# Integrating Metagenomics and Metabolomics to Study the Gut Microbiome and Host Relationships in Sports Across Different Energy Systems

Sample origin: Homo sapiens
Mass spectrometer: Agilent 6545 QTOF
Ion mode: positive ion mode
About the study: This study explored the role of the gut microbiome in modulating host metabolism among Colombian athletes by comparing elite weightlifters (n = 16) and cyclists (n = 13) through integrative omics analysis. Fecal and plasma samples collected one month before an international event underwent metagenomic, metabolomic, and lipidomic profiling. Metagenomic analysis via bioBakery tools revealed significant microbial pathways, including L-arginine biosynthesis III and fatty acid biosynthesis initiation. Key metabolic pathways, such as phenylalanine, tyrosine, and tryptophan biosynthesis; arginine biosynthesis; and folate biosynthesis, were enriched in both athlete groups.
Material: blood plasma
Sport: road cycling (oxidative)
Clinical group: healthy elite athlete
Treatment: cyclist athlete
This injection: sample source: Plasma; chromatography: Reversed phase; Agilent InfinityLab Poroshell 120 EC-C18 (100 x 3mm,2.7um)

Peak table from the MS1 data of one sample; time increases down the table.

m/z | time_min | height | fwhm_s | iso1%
118.098 | 0.25 | 1.3e3 | 11 | -
165.054 | 0.42 | 1.3e3 | 13 | -
353.265 | 0.50 | 1.4e3 | 6 | -
69.996 | 0.53 | 5.0e3 | 5 | -
60.996 | 0.53 | 2.5e3 | 3 | -
112.922 | 0.55 | 8.0e3 | 3 | -
959.966 | 0.55 | 7.3e3 | 4 | -
110.071 | 0.55 | 7.3e3 | 3 | -
852.727 | 0.57 | 1.4e3 | 4 | -
80.948 | 0.58 | 8.1e3 | 4 | -
280.092 | 0.58 | 7.4e3 | 3 | -
207.014 | 0.60 | 6.8e3 | 4 | -
369.009 | 0.62 | 8.5e3 | 5 | -
365.105 | 0.62 | 4.1e3 | 5 | -
269.048 | 0.62 | 3.7e3 | 3 | -
405.947 | 0.62 | 2.1e3 | 5 | -
85.029 | 0.63 | 7.0e3 | 4 | -
981.179 | 0.63 | 6.9e3 | 3 | -
959.198 | 0.63 | 6.8e3 | 3 | -
146.117 | 0.63 | 5.5e3 | 4 | -
138.055 | 0.63 | 4.9e3 | 5 | -
389.973 | 0.63 | 4.1e3 | 5 | -
132.003 | 0.63 | 3.7e3 | 4 | -
182.058 | 0.63 | 2.8e3 | 5 | -
271.089 | 0.63 | 2.5e3 | 4 | -
145.129 | 0.63 | 2.2e3 | 3 | -
225.085 | 0.63 | 2.1e3 | 5 | -
145.050 | 0.65 | 6.0e3 | 4 | -
324.001 | 0.65 | 4.6e3 | 6 | -
241.155 | 0.65 | 3.7e3 | 3 | -
698.037 | 0.65 | 3.7e3 | 4 | -
142.087 | 0.65 | 2.9e3 | 4 | -
141.041 | 0.65 | 2.6e3 | 3 | -
98.097 | 0.65 | 2.6e3 | 5 | -
258.111 | 0.65 | 2.5e3 | 4 | -
100.076 | 0.65 | 2.1e3 | 4 | -
287.055 | 0.65 | 1.8e3 | 14 | -
107.049 | 0.65 | 1.4e3 | 4 | -
486.363 | 0.65 | 1.3e3 | 4 | -
355.012 | 0.65 | 1.2e3 | 11 | -
